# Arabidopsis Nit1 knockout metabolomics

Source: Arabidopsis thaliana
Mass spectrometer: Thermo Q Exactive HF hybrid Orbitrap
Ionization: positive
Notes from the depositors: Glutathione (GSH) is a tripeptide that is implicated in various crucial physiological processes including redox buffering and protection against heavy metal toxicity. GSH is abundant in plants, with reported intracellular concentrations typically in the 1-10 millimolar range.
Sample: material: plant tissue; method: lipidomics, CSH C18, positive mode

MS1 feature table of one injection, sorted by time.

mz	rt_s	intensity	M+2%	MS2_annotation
941.619	328	8.4e6	13
575.504	328	8.0e6	-	C37H67O4+
337.274	328	5.4e6	-	C21H37O3+
777.550	329	2.5e7	13
149.024	329	2.2e7	-	C8H5O3+
907.524	332	5.7e7	40
798.610	332	1.6e7	-
803.566	332	1.1e7	15
149.024	333	2.3e7	-	C8H5O3+
494.567	333	6.5e6	7	C34H72N+
740.548	333	6.1e6	14
786.602	336	5.8e8	13	C44H85NO8P+
808.584	336	1.6e7	12
196.647	336	6.1e6	-
962.679	336	7.4e6	20
718.539	336	1.3e7	13	PE 34:1, C39H76NO8P [M+H]+
812.618	338	1.4e7	14	C46H87NO8P+
798.610	339	8.8e6	12
803.566	340	1.5e7	13
891.528	343	7.5e6	38
149.024	344	2.2e7	-	C8H5O3+
749.624	344	1.2e7	16	C53H81O2+
784.662	345	2.4e7	18
744.556	346	7.2e7	11
774.602	346	1.1e7	13
766.537	346	6.3e6	12
149.024	347	2.3e7	-	C8H5O3+
812.618	347	1.5e7	-	C46H87NO8P+
149.024	350	2.8e7	-	C8H5O3+
391.285	350	8.9e6	4
608.526	351	5.1e7	10
613.481	351	2.7e7	10
634.542	352	1.8e7	-
639.497	352	7.4e6	9
665.461	353	2.0e7	-
552.536	353	1.8e7	8	Cer 35:1;O2, C35H69NO3 [M+H]+
534.525	353	6.2e6	-	Cer 35:1;O2, C35H69NO3 [M+H-H2O]+
663.455	354	1.8e8	-
680.482	354	7.5e7	12
750.560	354	5.1e7	14
708.514	354	2.3e7	13
764.575	354	2.0e7	14
685.437	354	1.2e7	10
149.024	356	2.5e7	-	C8H5O3+
774.611	358	4.5e7	13
779.566	358	4.1e7	13
749.624	361	7.2e6	15
938.679	361	6.9e6	21
943.634	361	1.4e7	18
550.629	361	1.2e7	9
788.618	365	6.2e7	15	C44H87NO8P+
842.673	365	3.3e7	-
784.662	365	8.6e6	18
816.657	365	2.1e7	15
149.024	366	2.2e7	-	C8H5O3+
838.639	366	6.4e6	16
186.058	367	1.2e7	-
805.581	367	7.1e6	14
864.655	367	1.1e7	16
680.621	367	5.6e6	-	C42H82NO5+
844.679	367	5.5e6	-
885.554	368	3.4e7	24
893.544	371	5.6e8	40
892.537	371	5.5e7	-
223.382	371	5.6e6	-
149.023	373	1.7e7	-	C8H5O3+
768.578	373	1.4e7	14
814.633	375	8.5e6	14	C46H88NO8P [M+H]+
844.608	375	6.7e6	17	PS 40:2, C46H86NO10P [M+H]+
679.619	376	1.6e7	-
697.629	378	1.1e7	16
732.667	378	6.9e6	14	C50H86NO2+
885.554	378	1.2e7	21
737.622	378	6.0e6	14
784.661	379	1.3e7	16
610.541	379	6.4e7	9
615.497	379	2.7e7	9
149.024	383	3.1e7	-	C8H5O3+
636.557	383	7.5e6	-	DG 36:3, C39H70O5 [M+NH4]+
301.141	383	5.2e6	-
772.586	386	1.0e7	12
580.546	387	1.5e7	12
915.526	387	5.4e6	38
893.544	389	1.4e8	40
892.536	389	9.4e6	-
149.024	390	2.4e7	-	C8H5O3+
636.557	391	5.5e6	10	DG 36:3, C39H70O5 [M+NH4]+
149.024	393	2.6e7	-	C8H5O3+
569.436	393	6.2e6	7	C40H57O2+
680.621	397	6.8e6	11	C42H81NO5 [M+H]+
798.602	397	5.5e6	14	PE 40:3, C45H84NO8P [M+H]+
545.509	398	1.4e7	11
789.617	401	1.6e7	17
784.662	402	5.0e7	17
749.624	402	4.0e7	17	C53H81O2+
149.024	402	2.7e7	-	C8H5O3+
870.704	403	7.2e6	18
548.505	405	7.3e7	8	C35H66NO3+
844.689	405	3.8e7	17	C48H93NO10 [M+H]+
682.636	405	5.9e6	14	C42H84NO5+
